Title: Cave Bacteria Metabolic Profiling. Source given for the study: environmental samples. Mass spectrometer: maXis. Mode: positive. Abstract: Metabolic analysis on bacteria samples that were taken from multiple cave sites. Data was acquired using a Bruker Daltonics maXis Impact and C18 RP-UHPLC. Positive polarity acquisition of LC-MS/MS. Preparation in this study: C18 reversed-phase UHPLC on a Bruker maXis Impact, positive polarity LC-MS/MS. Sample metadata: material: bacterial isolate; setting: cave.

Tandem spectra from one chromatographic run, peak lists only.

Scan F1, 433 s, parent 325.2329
[121.1057,100%]
[154.9900,98%]
[271.0825,96%]
[285.1465,87%]
[108.0853,83%]
[284.2578,82%]
[223.0726,80%]
[97.1023,79%]
[129.0669,79%]
[177.1201,79%]

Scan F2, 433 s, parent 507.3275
[507.3280,100%]
[301.1371,10%]
[327.2286,9%]
[155.0715,8%]
[183.0928,5%]
[200.1426,5%]
[403.1378,5%]
[142.0630,5%]
[472.7807,5%]
[309.1893,4%]

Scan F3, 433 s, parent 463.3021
[463.3009,100%]
[127.0374,11%]
[186.0780,10%]
[345.2411,9%]
[460.3427,9%]
[143.0337,9%]
[200.0977,7%]
[267.1110,7%]
[257.1319,7%]
[151.0424,6%]

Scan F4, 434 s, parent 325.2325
[119.0832,100%]
[152.1202,93%]
[150.9862,85%]
[266.2584,83%]
[175.1372,82%]
[124.1200,80%]
[93.0698,76%]
[140.1111,75%]
[154.1361,75%]
[309.1787,75%]

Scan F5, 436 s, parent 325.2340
[97.0670,100%]
[179.1523,100%]
[249.1842,97%]
[272.7245,90%]
[285.1733,89%]
[253.2199,86%]
[247.2489,85%]
[265.2462,82%]
[91.0530,80%]
[133.1017,77%]

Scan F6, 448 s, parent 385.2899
[385.2941,100%]
[327.2261,42%]
[328.2369,15%]
[268.2705,13%]
[88.0808,13%]
[324.3257,12%]
[136.0950,12%]
[266.1209,11%]
[166.0529,11%]
[229.0195,9%]

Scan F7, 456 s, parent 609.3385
[609.3348,100%]
[327.2286,53%]
[328.2345,27%]
[321.2422,18%]
[291.2256,15%]
[82.9438,11%]
[232.1678,11%]
[337.2686,9%]
[249.1371,9%]
[305.2339,9%]

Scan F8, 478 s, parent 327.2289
[327.2285,100%]
[81.0719,15%]
[185.8845,12%]
[187.0081,11%]
[325.2154,11%]
[139.1217,11%]
[155.0804,11%]
[171.1166,11%]
[187.1060,10%]
[189.1289,10%]

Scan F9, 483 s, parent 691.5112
[351.2503,100%]
[352.2528,22%]
[363.2499,21%]
[305.2433,11%]
[364.2530,10%]
[349.2710,8%]
[353.2620,6%]
[551.4985,5%]
[111.1193,4%]
[350.2720,4%]

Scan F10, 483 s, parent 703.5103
[363.2495,100%]
[364.2516,28%]
[327.2247,13%]
[563.5057,12%]
[365.2542,11%]
[378.3282,10%]
[373.2337,9%]
[395.2756,8%]
[375.2523,6%]
[564.5068,5%]

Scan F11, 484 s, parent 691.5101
[351.2512,100%]
[363.2488,40%]
[352.2534,35%]
[305.2415,18%]
[353.2621,14%]
[364.2521,10%]
[395.2854,7%]
[349.2660,7%]
[551.5064,6%]
[691.4999,6%]

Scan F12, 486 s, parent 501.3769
[501.3720,100%]
[165.1655,16%]
[162.9048,13%]
[498.2845,12%]
[136.0488,12%]
[107.0484,9%]
[121.0610,9%]
[365.1910,8%]
[284.8078,8%]
[168.0416,8%]

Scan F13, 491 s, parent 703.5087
[363.2506,100%]
[563.5048,28%]
[364.2525,17%]
[239.2356,9%]
[564.5104,9%]
[565.5208,8%]
[351.2464,7%]
[365.1324,6%]
[389.2514,6%]
[120.9670,6%]

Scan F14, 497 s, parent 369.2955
[369.2943,100%]
[327.2320,30%]
[328.2309,22%]
[328.2520,20%]
[155.1150,16%]
[129.0646,15%]
[325.3328,15%]
[345.2361,15%]
[151.1475,14%]
[367.3477,14%]

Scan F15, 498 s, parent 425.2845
[425.2835,100%]
[110.0803,9%]
[120.0918,9%]
[377.2310,9%]
[423.2798,9%]
[253.2167,8%]
[312.9298,8%]
[160.1183,8%]
[157.0943,8%]
[105.0688,8%]

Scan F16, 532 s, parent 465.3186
[465.3181,100%]
[363.2357,13%]
[463.3061,12%]
[181.1267,10%]
[82.9530,10%]
[113.0618,10%]
[211.1447,10%]
[276.9330,10%]
[95.0857,10%]
[421.3021,10%]

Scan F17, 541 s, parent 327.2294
[327.2261,100%]
[325.2171,16%]
[81.0772,14%]
[124.0854,13%]
[284.2903,13%]
[262.1027,11%]
[239.1310,11%]
[312.0869,11%]
[192.8733,10%]
[239.1587,10%]

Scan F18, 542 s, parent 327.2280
[327.2285,100%]
[113.1104,15%]
[202.9988,13%]
[325.2088,13%]
[97.1014,13%]
[165.0914,13%]
[136.1207,12%]
[309.2560,12%]
[95.0837,11%]
[81.0719,11%]

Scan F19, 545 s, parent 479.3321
[479.3335,100%]
[154.1684,16%]
[118.0897,14%]
[140.0682,12%]
[311.1639,12%]
[83.0834,12%]
[184.8858,12%]
[245.0691,12%]
[377.2678,11%]
[321.8860,11%]

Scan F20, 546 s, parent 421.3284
[421.3296,100%]
[161.1362,14%]
[121.1048,13%]
[321.1421,13%]
[238.9128,12%]
[419.3596,12%]
[335.1726,11%]
[419.2685,11%]
[277.1777,11%]
[334.1617,11%]

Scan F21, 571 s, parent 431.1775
[431.1766,100%]
[416.1505,15%]
[415.1402,12%]
[251.0452,6%]
[429.3196,6%]
[86.0997,6%]
[119.0823,6%]
[417.1499,5%]
[267.0816,5%]
[402.1205,5%]

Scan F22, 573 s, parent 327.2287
[327.2285,100%]
[325.3265,19%]
[325.2135,13%]
[125.0985,12%]
[142.1530,11%]
[97.1023,11%]
[107.0894,10%]
[165.1105,10%]
[139.1146,10%]
[118.9682,9%]

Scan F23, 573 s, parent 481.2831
[481.2832,100%]
[111.0752,9%]
[308.2043,9%]
[184.8802,8%]
[203.0948,8%]
[220.1755,8%]
[284.7975,8%]
[389.2587,8%]
[479.3076,8%]
[273.0923,8%]

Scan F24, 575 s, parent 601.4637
[601.4645,100%]
[599.3957,2%]
[260.2971,2%]
[132.0101,2%]
[162.9098,2%]
[203.1714,2%]
[214.0553,2%]
[343.1305,2%]
[277.1179,2%]
[572.9082,2%]

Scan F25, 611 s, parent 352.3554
[352.3573,100%]
[284.2904,11%]
[316.1947,8%]
[124.0249,8%]
[190.9182,8%]
[161.0656,7%]
[271.1252,7%]
[214.9599,6%]
[235.0786,6%]
[131.0505,6%]

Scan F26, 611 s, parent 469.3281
[469.3275,100%]
[82.9493,29%]
[130.0625,25%]
[329.1739,24%]
[154.0869,23%]
[466.2472,23%]
[95.0837,23%]
[201.0634,23%]
[306.8069,23%]
[331.1888,23%]

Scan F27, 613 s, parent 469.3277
[469.3261,100%]
[467.2479,73%]
[168.0339,65%]
[467.3492,64%]
[231.0639,62%]
[105.0383,59%]
[424.2938,59%]
[333.7658,58%]
[362.2758,56%]
[344.9558,55%]

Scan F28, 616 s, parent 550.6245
[550.6244,100%]
[298.3475,16%]
[327.2290,14%]
[190.7946,11%]
[532.3044,10%]
[181.9568,10%]
[379.3188,9%]
[280.2571,9%]
[281.1296,9%]
[211.1416,9%]

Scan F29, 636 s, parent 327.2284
[327.2299,100%]
[325.2138,21%]
[124.0869,21%]
[216.8994,18%]
[213.1830,13%]
[237.9857,9%]
[103.0736,9%]
[194.8633,9%]
[243.9018,9%]
[158.9611,9%]

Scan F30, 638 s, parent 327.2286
[327.2281,100%]
[325.2194,26%]
[158.9711,19%]
[166.9200,12%]
[282.2074,12%]
[266.1181,12%]
[144.1366,11%]
[123.9497,11%]
[240.8648,11%]
[138.0500,11%]

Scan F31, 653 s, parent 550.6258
[550.6272,100%]
[101.0694,22%]
[343.2563,16%]
[155.1524,13%]
[231.0671,13%]
[102.1253,13%]
[119.0878,13%]
[197.0728,13%]
[373.2466,12%]
[476.2976,12%]

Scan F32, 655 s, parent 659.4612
[659.4639,100%]
[491.2819,7%]
[327.2380,7%]
[373.2407,5%]
[553.1942,5%]
[389.1222,4%]
[327.1931,4%]
[134.0186,4%]
[329.2061,4%]
[365.2180,4%]

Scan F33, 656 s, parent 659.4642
[659.4634,100%]
[420.2582,11%]
[491.2811,11%]
[419.2488,8%]
[321.2490,8%]
[89.0593,7%]
[177.1044,6%]
[245.1781,6%]
[133.0905,6%]
[312.2063,6%]

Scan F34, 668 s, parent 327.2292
[327.2303,100%]
[233.9002,44%]
[217.8877,29%]
[220.8734,28%]
[216.8935,25%]
[222.8673,24%]
[325.2276,21%]
[245.8767,21%]
[261.8995,20%]
[98.9899,18%]

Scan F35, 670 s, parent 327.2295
[327.2258,100%]
[210.8844,28%]
[233.9016,28%]
[215.8885,20%]
[261.8839,20%]
[220.8730,19%]
[193.8794,17%]
[118.9660,16%]
[312.3292,16%]
[217.8753,14%]

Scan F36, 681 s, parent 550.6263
[550.6327,100%]
[547.3749,13%]
[417.2101,12%]
[91.9850,11%]
[547.2447,11%]
[159.0163,11%]
[148.0891,10%]
[282.1641,10%]
[250.0326,10%]
[192.0103,10%]

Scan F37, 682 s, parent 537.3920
[537.3979,100%]
[535.3235,48%]
[535.5026,23%]
[355.2585,19%]
[329.2641,15%]
[343.2114,15%]
[301.2151,12%]
[135.1209,11%]
[329.2336,11%]
[295.9996,11%]

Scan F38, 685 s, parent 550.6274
[550.6283,100%]
[346.2458,14%]
[158.9687,13%]
[101.0695,13%]
[343.2219,12%]
[175.0394,12%]
[542.3299,12%]
[168.0340,11%]
[196.9975,11%]
[224.9711,11%]

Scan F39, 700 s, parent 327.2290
[327.2284,100%]
[192.8673,30%]
[235.8974,23%]
[220.8677,22%]
[243.8857,21%]
[261.8936,19%]
[215.8876,19%]
[325.2122,19%]
[211.8861,19%]
[251.9089,18%]

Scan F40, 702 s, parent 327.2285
[327.2268,100%]
[210.8852,27%]
[325.2197,24%]
[90.9773,23%]
[243.8827,23%]
[186.2182,20%]
[158.9681,19%]
[230.8683,19%]
[215.8895,19%]
[233.8970,19%]

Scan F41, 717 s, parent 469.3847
[469.3852,100%]
[301.2134,16%]
[315.1965,13%]
[132.9782,12%]
[184.9752,11%]
[191.9965,11%]
[241.0809,11%]
[307.2878,11%]
[191.0338,11%]
[287.1094,11%]

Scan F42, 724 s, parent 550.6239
[550.6254,100%]
[211.0411,14%]
[249.1123,13%]
[315.1759,12%]
[148.9853,12%]
[345.9829,12%]
[268.1355,12%]
[503.3615,12%]
[177.0583,11%]
[373.2308,11%]

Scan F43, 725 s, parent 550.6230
[550.6270,100%]
[249.0638,11%]
[103.0555,10%]
[344.2277,10%]
[507.3138,10%]
[343.2200,10%]
[223.0762,9%]
[299.1850,9%]
[413.0971,9%]
[259.0771,9%]

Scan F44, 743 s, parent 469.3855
[469.3829,100%]
[427.3581,15%]
[90.9773,15%]
[343.1273,13%]
[467.3212,13%]
[140.0683,13%]
[321.0950,12%]
[177.0463,12%]
[273.1125,12%]
[341.1749,12%]

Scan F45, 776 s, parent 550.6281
[550.6268,100%]
[343.2244,16%]
[146.9136,9%]
[207.0292,9%]
[325.2154,9%]
[210.9978,9%]
[147.0389,9%]
[151.0477,9%]
[179.0597,9%]
[219.0774,9%]

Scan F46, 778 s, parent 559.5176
[559.5151,100%]
[557.4348,43%]
[177.0452,19%]
[357.1980,17%]
[423.1528,13%]
[379.1531,13%]
[513.2501,12%]
[184.9726,11%]
[218.0898,11%]
[207.0376,11%]

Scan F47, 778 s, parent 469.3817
[469.3838,100%]
[254.0467,17%]
[94.1249,15%]
[132.9897,14%]
[301.2173,14%]
[467.2313,14%]
[178.9266,14%]
[284.8049,13%]
[183.0924,13%]
[190.9982,12%]

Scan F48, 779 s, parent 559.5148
[559.5141,100%]
[557.4382,54%]
[90.9775,12%]
[168.0471,11%]
[139.0775,9%]
[255.0522,9%]
[374.2427,9%]
[158.9689,9%]
[185.9879,9%]
[316.0858,8%]

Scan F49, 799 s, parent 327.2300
[327.2298,100%]
[210.8846,29%]
[192.8730,26%]
[325.2133,20%]
[220.8653,19%]
[102.1316,18%]
[238.8768,17%]
[118.9753,16%]
[202.8720,16%]
[217.8879,16%]

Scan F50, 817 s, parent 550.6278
[550.6268,100%]
[343.2162,16%]
[315.1889,16%]
[344.2296,14%]
[210.0461,11%]
[303.2320,11%]
[548.3854,11%]
[267.0306,11%]
[97.1046,10%]
[184.8901,10%]

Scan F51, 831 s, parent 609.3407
[609.3366,100%]
[373.2252,20%]
[445.0642,18%]
[279.1708,16%]
[301.2139,16%]
[158.9612,15%]
[366.8043,14%]
[359.2186,14%]
[396.2166,14%]
[506.2585,14%]

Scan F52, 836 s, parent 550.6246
[550.6287,100%]
[218.0723,11%]
[146.9159,9%]
[315.2310,8%]
[485.1404,8%]
[463.3767,8%]
[221.9849,8%]
[200.1431,7%]
[343.2183,6%]
[190.9955,6%]
